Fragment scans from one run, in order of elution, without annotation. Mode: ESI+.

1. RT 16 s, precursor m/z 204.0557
strong (>30%): 102.0914 202.1797
medium (5-30%): 84.0804 85.0622 103.0960 123.1153 128.1091 144.1013 161.0289 204.0564

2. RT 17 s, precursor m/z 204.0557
strong (>30%): 102.0913
medium (5-30%): 84.0792 85.0634 98.9754 119.0205 145.0473 156.9753 174.9849 202.1800 204.0588

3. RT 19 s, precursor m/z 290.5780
strong (>30%): 119.0179 128.0228 146.0231 155.0285 158.9971 170.0347 170.9958 189.0058 191.0391 200.0444

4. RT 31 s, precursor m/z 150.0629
strong (>30%): 95.0486 105.0333
medium (5-30%): 77.0388 106.0339 134.9394
weak (<5%): 129.0220

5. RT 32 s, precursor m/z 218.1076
strong (>30%): 105.0334 178.9983 197.0118 215.0219
medium (5-30%): 95.0475 131.0003 149.0135 160.9904 198.9318 218.1038

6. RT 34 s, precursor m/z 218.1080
strong (>30%): 105.0331 179.0021 197.0111 215.0217
medium (5-30%): 77.0391 112.9910 130.9989 149.0123 160.9887 218.1080

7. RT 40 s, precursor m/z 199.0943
strong (>30%): 156.9708 174.9823 176.9813
medium (5-30%): 105.0323 106.9915 125.0016 138.9629 140.9600 158.9705 194.9894

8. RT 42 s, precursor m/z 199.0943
strong (>30%): 156.9735 174.9836 176.9800
medium (5-30%): 105.0445 106.9927 138.9630 140.9606 158.9692 175.9824 194.9900

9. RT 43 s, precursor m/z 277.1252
strong (>30%): 234.9513 252.9610
medium (5-30%): 198.9312 216.9404 235.9508 236.9491 247.0129 253.9602 259.1134 277.1243

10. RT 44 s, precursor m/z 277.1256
strong (>30%): 234.9522
medium (5-30%): 198.9308 216.9422 235.9512 236.9496 252.9628 259.1143 277.1248
weak (<5%): 149.0220 275.1108

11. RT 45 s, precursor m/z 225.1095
strong (>30%): 174.9851 184.9703
medium (5-30%): 105.0325 137.0225 138.9633 149.0609 156.9749 176.9814 215.0211 225.1103

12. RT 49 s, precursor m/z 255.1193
strong (>30%): 234.9517 252.9594
medium (5-30%): 105.0333 163.0751 174.9857 198.9307 216.9410 235.9520 236.9470
weak (<5%): 207.0484

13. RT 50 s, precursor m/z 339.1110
strong (>30%): 337.1050
medium (5-30%): 163.0756 197.0098 223.9963 239.0197 242.0101 257.0324 275.0464 295.9153 308.9040

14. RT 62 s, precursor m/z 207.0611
strong (>30%): 156.9747 174.9851
medium (5-30%): 98.9747 105.0330 122.9693 138.9628 176.9828 181.0493 184.9694 197.0105

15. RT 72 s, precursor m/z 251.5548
strong (>30%): 234.9509
medium (5-30%): 139.0385 174.9834 185.0487 198.9306 203.0593 209.0096 216.9388 227.0220 235.9524

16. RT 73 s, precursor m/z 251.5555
strong (>30%): 234.9510
medium (5-30%): 139.0380 198.9283 203.0606 216.9394 227.0230 229.0365 235.9518
weak (<5%): 128.9880 245.0345

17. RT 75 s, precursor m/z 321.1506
strong (>30%): 303.1407 321.1497
medium (5-30%): 139.0399 145.0157 179.0026 197.0127 215.0214 232.9375 304.1444 319.1360

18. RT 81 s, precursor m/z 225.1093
strong (>30%): 156.9743 174.9848 184.9691
medium (5-30%): 105.0350 138.9632 149.0572 158.9719 175.9832 176.9780 215.0207

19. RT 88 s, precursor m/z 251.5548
strong (>30%): 139.0383 234.9516
medium (5-30%): 110.9752 128.9853 198.9281 209.0119 216.9404 227.0216 235.9514 245.0326

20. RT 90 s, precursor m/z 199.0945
strong (>30%): 156.9721 174.9803 176.9809
medium (5-30%): 106.9921 124.9990 138.9622 140.9587 158.9695 175.9825 194.9905

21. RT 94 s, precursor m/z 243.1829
strong (>30%): 102.0914 123.1159
medium (5-30%): 81.0694 84.0786 98.9761 128.1067 181.0497 217.0730 234.9530 239.9339

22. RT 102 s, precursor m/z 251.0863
strong (>30%): 234.9511
medium (5-30%): 174.9833 198.9308 216.9407 235.9534
weak (<5%): 215.0200

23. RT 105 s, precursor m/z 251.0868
strong (>30%): 234.9507
medium (5-30%): 198.9305 216.9414 235.9520
weak (<5%): 98.9739 179.0011 197.0122

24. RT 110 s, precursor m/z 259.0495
strong (>30%): 234.9506
medium (5-30%): 198.9277 199.0271 215.0589 216.9410 217.0379 231.0554 235.9492 252.9594 254.9587

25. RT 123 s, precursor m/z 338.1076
strong (>30%): 197.0117 215.0206 294.9176 312.9277 338.1081
medium (5-30%): 137.0612 185.0816 276.9086 285.0659 295.9210

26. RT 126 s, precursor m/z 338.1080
strong (>30%): 137.0583 215.0204 276.9084 294.9164 312.9308 338.1102
medium (5-30%): 153.0579 179.0011 197.0122 203.0570

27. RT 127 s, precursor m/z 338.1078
strong (>30%): 215.0228 294.9200 312.9303 338.1077
medium (5-30%): 153.0515 167.0737 179.0015 276.9091 290.9032 299.9070

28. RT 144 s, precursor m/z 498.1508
strong (>30%): 185.0806
medium (5-30%): 133.0492 153.0548 154.0610 186.0839 209.0809 251.1266 259.0654 261.1102 317.0830

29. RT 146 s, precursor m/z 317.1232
strong (>30%): 105.0331 149.0586 194.0569
medium (5-30%): 150.0619 167.0699 178.0624 182.0572 185.0802 197.0799 209.0825

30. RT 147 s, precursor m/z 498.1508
strong (>30%): 185.0805
medium (5-30%): 153.0543 154.0617 186.0835 209.0803 227.0913 251.1252 259.0652 268.0708 403.0901

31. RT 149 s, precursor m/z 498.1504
strong (>30%): 185.0804
medium (5-30%): 153.0537 170.0581 186.0831 197.0806 209.0801 227.0906 259.0656 268.0706 317.0840

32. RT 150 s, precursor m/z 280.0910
strong (>30%): 92.0492 108.0440 124.0865 156.0111 204.0436
medium (5-30%): 125.0888 153.0546 185.0803 186.0330 213.1134

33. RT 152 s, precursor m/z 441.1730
strong (>30%): 441.1735
medium (5-30%): 233.0791
weak (<5%): 113.0192 185.0434 201.0379 204.0748 229.0741 259.0798 266.0702 279.1211

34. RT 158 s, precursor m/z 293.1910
strong (>30%): 102.0911 123.1163 145.0488 202.1071
medium (5-30%): 81.0699 84.0805 197.0122 203.1089 215.0237 228.1228

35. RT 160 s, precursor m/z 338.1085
strong (>30%): 215.0600 217.0773 257.0692 261.0667 294.9178 312.9264 338.1095
medium (5-30%): 215.0217 239.0616 295.9159

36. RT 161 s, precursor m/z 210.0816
strong (>30%): 105.0337 149.0598 156.9738 174.9849
medium (5-30%): 84.9595 95.0498 133.9776 138.9648 142.9820 184.9699

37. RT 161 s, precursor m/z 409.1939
strong (>30%): 391.1942 407.1894 409.1964
medium (5-30%): 392.1986
weak (<5%): 345.1859 347.1637

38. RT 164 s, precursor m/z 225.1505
strong (>30%): 96.0672 174.9845 184.9684 207.1481
medium (5-30%): 105.0351 109.0768 138.9640 156.9743 176.9796 179.1542

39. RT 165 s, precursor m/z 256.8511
strong (>30%): 81.0696 102.0911 123.1170 145.0497 202.1068 234.9504
medium (5-30%): 84.0802 105.0329 128.1060 252.9589

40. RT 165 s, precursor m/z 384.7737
strong (>30%): 102.0908 202.1078
medium (5-30%): 123.1168 128.1070 135.1164 145.0514 149.0943 284.1836 383.1762 383.2111

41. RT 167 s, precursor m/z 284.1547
strong (>30%): 265.1411 284.1544
medium (5-30%): 107.0490 133.0269 163.0770 167.0695 215.0584 234.9511 266.1424 282.1376

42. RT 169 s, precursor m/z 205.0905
strong (>30%): 100.9907 119.0014 139.0514 145.0166 161.0647 163.0279 181.0382
medium (5-30%): 126.0441 137.0123 148.0571

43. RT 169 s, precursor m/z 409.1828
strong (>30%): 407.1885
medium (5-30%): 349.1833 409.1852
weak (<5%): 350.1875

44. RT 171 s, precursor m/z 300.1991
strong (>30%): 143.0935 145.0489 159.0646 181.0494 202.1075 216.1232
medium (5-30%): 99.0431 116.1067 123.1171 245.1486

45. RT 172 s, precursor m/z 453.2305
strong (>30%): 435.2198 451.2150 453.2302
medium (5-30%): 436.2246
weak (<5%): 149.0591 389.2171 391.1938

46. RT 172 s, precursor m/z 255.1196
strong (>30%): 234.9509
medium (5-30%): 105.0346 111.0814 161.0957 174.9848 198.9305 216.9392 235.9473 252.9621 255.1205

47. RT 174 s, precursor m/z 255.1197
strong (>30%): 234.9512 252.9595
medium (5-30%): 105.0301 111.0783 174.9868 198.9302 216.9422 235.9515 236.9491 247.0853

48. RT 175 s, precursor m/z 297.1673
strong (>30%): 297.1686
medium (5-30%): 179.0026 181.0498 197.0126 215.0225 231.0546 249.0656 261.1594 279.1597 295.1497

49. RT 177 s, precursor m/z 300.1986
strong (>30%): 102.0910 202.1073 213.0435 231.0537 249.0647
medium (5-30%): 123.1162 145.0493 159.0645 195.0327 216.1235

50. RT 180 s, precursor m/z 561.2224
strong (>30%): 231.0539 249.0645 387.1329
medium (5-30%): 213.0431 250.0675 388.1365
weak (<5%): 232.0579 389.1404 405.1441

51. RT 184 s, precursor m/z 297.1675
strong (>30%): 295.1508 297.1666
medium (5-30%): 197.0120 215.0241 217.0760 233.0698 235.0824 263.0527 279.0476 281.0615

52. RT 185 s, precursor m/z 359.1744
strong (>30%): 215.0596 217.0745 233.0692 235.0847
medium (5-30%): 105.0337 163.0750 181.0511 197.0493 199.0634 359.1716

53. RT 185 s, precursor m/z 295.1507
strong (>30%): 215.0238 295.1519
medium (5-30%): 102.0901 123.1161 145.0494 179.0007 197.0120 202.1070 279.0477 293.1361

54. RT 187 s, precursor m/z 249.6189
strong (>30%): 161.0656 163.0273 181.0376 189.0443 205.0908 207.0539 227.1044 233.0695
medium (5-30%): 145.0159 225.0638

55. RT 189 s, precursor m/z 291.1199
strong (>30%): 291.1202
medium (5-30%): 105.0323 163.0293 197.0109 202.1072 215.0228 215.0578 233.0721 259.0852 261.1029

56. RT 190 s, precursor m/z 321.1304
strong (>30%): 321.1302
medium (5-30%): 98.9759 151.0391 151.0740 167.0708 181.0501 193.0846 215.0230 305.1384 319.1162

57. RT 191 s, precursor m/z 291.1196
strong (>30%): 291.1202
medium (5-30%): 109.0996 155.1057 173.1173 181.0504 197.0097 215.0220 231.0922 243.0904 261.1015

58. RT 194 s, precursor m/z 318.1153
strong (>30%): 98.9756 149.0597 151.0392 159.0811 167.0690 225.0794 243.0898 247.0881 249.1134 285.1012

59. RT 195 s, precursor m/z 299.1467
strong (>30%): 181.0499 229.0764 231.0912 247.0850 297.1667 299.1459
medium (5-30%): 211.0684 213.0795 275.0783 297.1275

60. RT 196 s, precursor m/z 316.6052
strong (>30%): 105.0334 149.0596
medium (5-30%): 98.9748 128.9862 150.0626 151.0381 167.0694 181.0518 187.0752 249.1116

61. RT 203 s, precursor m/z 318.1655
strong (>30%): 149.0587 150.0626 181.0488 207.0547 251.0813 277.0964 315.6576
medium (5-30%): 161.0617 233.0695 245.0682

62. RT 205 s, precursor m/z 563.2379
strong (>30%): 301.0962 319.1066
medium (5-30%): 245.0700 263.0802 267.1564 302.0997 320.1099 563.2380
weak (<5%): 227.0589

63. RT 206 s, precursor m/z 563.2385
strong (>30%): 301.0962 319.1068
medium (5-30%): 245.0700 263.0800 302.1005 320.1104 563.2390
weak (<5%): 227.0584 267.1564

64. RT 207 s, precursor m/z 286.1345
strong (>30%): 125.0596 231.0810 245.0702 249.0900 257.0967
medium (5-30%): 189.0400 209.1157 213.0708 227.0611 286.1360

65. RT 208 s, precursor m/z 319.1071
strong (>30%): 167.0334 229.0755 247.0861
medium (5-30%): 121.1006 167.0705 217.0725 245.1036 263.0821 273.1280 291.1392

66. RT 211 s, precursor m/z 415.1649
strong (>30%): 227.0594 245.0701 263.0806
medium (5-30%): 209.0487 246.0736 264.0839 281.0910 415.1646
weak (<5%): 189.0431 228.0627

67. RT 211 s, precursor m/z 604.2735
strong (>30%): 263.0805 415.1651
medium (5-30%): 227.0594 245.0699 416.1685
weak (<5%): 264.0838 417.1694 433.1755

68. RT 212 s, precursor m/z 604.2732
strong (>30%): 245.0698 263.0805 415.1649
medium (5-30%): 227.0593 264.0840 416.1684
weak (<5%): 281.0912 417.1689 433.1751

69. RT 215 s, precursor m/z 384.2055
strong (>30%): 107.0491 231.0905 249.1009 384.2050
medium (5-30%): 89.0595 133.0860 177.0065 381.1935 381.6996 382.1974

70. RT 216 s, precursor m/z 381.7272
strong (>30%): 107.0487 158.9967
medium (5-30%): 89.0592 177.0063 225.0443 268.0963 291.0918 309.1012 379.1732 379.2108

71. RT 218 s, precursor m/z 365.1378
strong (>30%): 301.0945 349.2006 363.1814 365.1370
medium (5-30%): 251.1254 257.1063 283.0843 345.1794 347.1840 363.1418

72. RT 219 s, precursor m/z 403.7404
strong (>30%): 89.0594 133.0861 177.1113 207.0541 251.0805 277.0963 381.1969
medium (5-30%): 107.0489 218.0993 233.0718

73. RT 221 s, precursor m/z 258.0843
strong (>30%): 107.0490 234.9510 247.0641
medium (5-30%): 98.9755 108.0528 116.9856 141.0225 159.0322 177.0426 252.9568

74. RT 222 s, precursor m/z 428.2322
strong (>30%): 425.2209 428.2327
medium (5-30%): 89.0598 133.0864 181.0491 232.0715 251.0794 277.0960 425.7245 426.2275

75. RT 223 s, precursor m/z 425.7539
strong (>30%): 89.0595 133.0861 181.0482 232.0702 233.0732 247.0853 251.0789 277.0960 423.2000 423.2362

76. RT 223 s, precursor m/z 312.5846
strong (>30%): 105.0334 149.0593 181.0495
medium (5-30%): 197.0124 211.0742 215.0240 229.0741 247.0876 275.0520 293.0635

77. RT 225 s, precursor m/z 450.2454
strong (>30%): 450.2456
medium (5-30%): 89.0594 133.0857 177.1130 247.0832 301.0958 447.2364 447.7376 448.2389
weak (<5%): 251.0800

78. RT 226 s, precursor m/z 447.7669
strong (>30%): 89.0592 133.0859 144.0784 151.0387 177.1137 229.0752 247.0865 251.0793 301.0964
medium (5-30%): 425.2259

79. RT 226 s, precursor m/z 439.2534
strong (>30%): 247.0859 301.0953 437.2189 437.2522
medium (5-30%): 89.0604 133.0849 151.0384 229.0747 285.1170 287.1082

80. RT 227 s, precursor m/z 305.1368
strong (>30%): 305.1367
medium (5-30%): 97.0653 217.0755 229.0746 245.0678 247.0830 263.0784 288.1958 301.0974 303.1216

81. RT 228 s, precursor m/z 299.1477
strong (>30%): 229.0751 247.0852
medium (5-30%): 211.0642 217.0755 248.0889 255.0911 257.1068 273.1030 283.0873 299.1478

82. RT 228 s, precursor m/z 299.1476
strong (>30%): 229.0749 247.0859
medium (5-30%): 211.0648 217.0761 245.1029 255.0907 257.1037 273.1023 283.0872 299.1480

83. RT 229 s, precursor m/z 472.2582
strong (>30%): 472.2587
medium (5-30%): 89.0594 133.0854 261.1071 469.2513 469.7532 470.2549
weak (<5%): 177.1123 233.0753 301.0969

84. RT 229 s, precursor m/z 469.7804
strong (>30%): 467.2632
medium (5-30%): 89.0601 133.0863 177.1108 205.1337 223.1451 233.0759 261.1080 449.2512 468.2656

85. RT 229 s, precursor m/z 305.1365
strong (>30%): 305.1363
medium (5-30%): 133.1026 227.0579 229.0760 245.0690 247.0856 257.1073 263.0815 288.1966 303.1214

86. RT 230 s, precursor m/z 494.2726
strong (>30%): 494.2723
medium (5-30%): 133.0863 491.2638 491.7649 492.2642
weak (<5%): 89.0597 144.0767 166.0882 177.1122 240.1089

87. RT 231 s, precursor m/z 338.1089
strong (>30%): 221.0791 335.1808 336.1863
medium (5-30%): 215.0242 235.0908 294.9196 312.9272 319.1817 321.0583 338.1138

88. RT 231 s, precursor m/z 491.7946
strong (>30%): 89.0596 133.0858 144.0775 177.1141 303.1417 489.2623
medium (5-30%): 233.0726 251.0770 333.0649 490.2476

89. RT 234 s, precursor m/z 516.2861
strong (>30%): 516.2855
medium (5-30%): 133.0859 513.2784 513.7793
weak (<5%): 89.0592 144.0774 177.1118 193.1603 211.1680 305.1371

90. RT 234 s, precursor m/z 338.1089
strong (>30%): 107.0489 178.0642 207.0340 225.0440 335.1811 336.1868
medium (5-30%): 223.0641 249.0801 267.0880 338.1086

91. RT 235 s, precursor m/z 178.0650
strong (>30%): 107.0492
medium (5-30%): 95.0485 105.0437 163.0078 174.9846
weak (<5%): 77.0396 108.0518

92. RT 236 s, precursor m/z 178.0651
strong (>30%): 107.0491
medium (5-30%): 91.0548 105.0448 108.0521 163.0071 174.9843
weak (<5%): 79.0554 115.0079 141.0229 164.0124

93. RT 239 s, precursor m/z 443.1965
strong (>30%): 259.0858 277.0963
medium (5-30%): 241.0759 260.0886 278.0998 295.1067 441.2447 443.1975
weak (<5%): 223.0641 233.0781

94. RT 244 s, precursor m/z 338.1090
strong (>30%): 107.0491 215.0240 294.9204 335.1845 336.1483 336.1855 338.1093
medium (5-30%): 121.0638 233.0732 312.9238

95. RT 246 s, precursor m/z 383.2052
strong (>30%): 107.0487 381.1922 381.2250 383.2062
medium (5-30%): 123.0413 125.0949 147.1153 167.0705 239.0598 259.0884

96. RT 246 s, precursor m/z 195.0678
strong (>30%): 107.0491
medium (5-30%): 105.0437 133.0167 135.0444 152.0327 174.9816 181.0172
weak (<5%): 95.0498 108.0520 163.0096

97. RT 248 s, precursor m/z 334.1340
strong (>30%): 107.0490 221.0489 239.0599
medium (5-30%): 133.0650 149.0595 163.0070 181.0175 195.0679 207.0334 225.0439

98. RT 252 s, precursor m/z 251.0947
strong (>30%): 98.9753 107.0495
medium (5-30%): 116.9869 121.0666 133.0631 134.9966 147.0835 158.9971 229.0752 234.9532

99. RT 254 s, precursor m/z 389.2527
strong (>30%): 389.2522
medium (5-30%): 181.0512 235.0941 251.1270 289.0938 333.1700 373.2024 387.1805 387.2346 387.2739

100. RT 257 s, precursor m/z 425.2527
strong (>30%): 423.2361 425.2542
medium (5-30%): 267.1203
weak (<5%): 96.0451 119.0865 125.0968 197.0779 253.1087 351.1780 422.2268

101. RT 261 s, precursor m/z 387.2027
strong (>30%): 83.0857 97.1002 107.0879 125.0963 143.0704 245.1400 273.1018 291.1088 385.2240 385.2615

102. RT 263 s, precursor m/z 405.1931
strong (>30%): 227.1289 405.1905
medium (5-30%): 123.0803 125.0953 143.0703 189.1129 199.0971 245.1393 249.1098 403.2079

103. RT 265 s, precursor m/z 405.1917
strong (>30%): 249.1116 403.2122 405.1898
medium (5-30%): 95.0857 123.0802 125.0961 247.0870 389.1930 403.1773 403.2626

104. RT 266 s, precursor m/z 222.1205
strong (>30%): 112.9908 131.0010 149.0121 189.0436 195.0696 203.0605 213.0808 217.0738
medium (5-30%): 98.9754 193.0407

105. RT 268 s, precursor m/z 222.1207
strong (>30%): 131.0014 149.0126 167.0230 213.0809 217.0744
medium (5-30%): 109.1006 112.9909 137.0289 155.0395 185.0481

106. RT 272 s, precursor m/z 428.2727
strong (>30%): 425.2179 425.2487 426.2199 426.2562 428.2730
medium (5-30%): 123.0805 227.1269 231.0557 247.0859 263.0832

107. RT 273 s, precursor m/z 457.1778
strong (>30%): 231.0538 245.0704 249.0658 263.0813 287.0812 301.0977 454.2158 455.2281 457.1758
medium (5-30%): 213.0451

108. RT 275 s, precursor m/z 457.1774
strong (>30%): 231.0546 245.0706 249.0657 263.0802 287.0819 301.0977 454.2154 457.1767
medium (5-30%): 227.0603 455.2195

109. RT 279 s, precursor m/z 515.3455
strong (>30%): 369.1972 387.2075
medium (5-30%): 149.1332 247.0868 269.1072 277.2178 287.1176 351.1859 370.2008 388.2110

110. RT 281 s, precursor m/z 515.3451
strong (>30%): 369.1974 387.2078
medium (5-30%): 149.1337 247.0869 269.1080 277.2182 287.1184 351.1869 370.2004 388.2115

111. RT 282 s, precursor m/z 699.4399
strong (>30%): 369.1972 387.2077
medium (5-30%): 353.2326 367.2095 370.2008 388.2118 699.4393
weak (<5%): 247.0866 351.1855 385.1910

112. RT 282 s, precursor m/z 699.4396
strong (>30%): 369.1972 387.2072
medium (5-30%): 247.0849 353.2328 367.1841 367.2097 370.2002 385.1941 388.2117 699.4413

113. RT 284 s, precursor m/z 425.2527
strong (>30%): 423.2393 425.2537
medium (5-30%): 109.1014 155.1075 229.1458 245.0715 247.0861
weak (<5%): 229.0770 369.1979 405.2260

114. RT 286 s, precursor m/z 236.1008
strong (>30%): 171.0331 189.0438 209.0501 227.0601
medium (5-30%): 153.0229 183.0340 193.0383 199.0654 201.0449 207.0560

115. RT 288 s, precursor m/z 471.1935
strong (>30%): 245.0704 263.0812 301.0970 471.1927
medium (5-30%): 227.0593 246.0749 264.0853 283.0847 302.0995 319.1080

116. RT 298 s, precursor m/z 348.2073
strong (>30%): 229.0759 247.0871 285.1024
medium (5-30%): 109.1013 155.1078 173.1183 211.0657 211.1337 267.0935 293.2139

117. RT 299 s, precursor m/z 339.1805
strong (>30%): 247.0871 337.1061 337.2007
medium (5-30%): 105.0321 119.0846 163.0770 217.0750 229.0752 285.1031 339.1797

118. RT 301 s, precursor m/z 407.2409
strong (>30%): 405.2266 407.2419
medium (5-30%): 125.0975 229.0746 247.0873 263.0792 333.2060 367.1805 369.1980 387.2072

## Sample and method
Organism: Homo sapiens
MS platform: impact
Method: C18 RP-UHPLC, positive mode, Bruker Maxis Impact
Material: Stool
Data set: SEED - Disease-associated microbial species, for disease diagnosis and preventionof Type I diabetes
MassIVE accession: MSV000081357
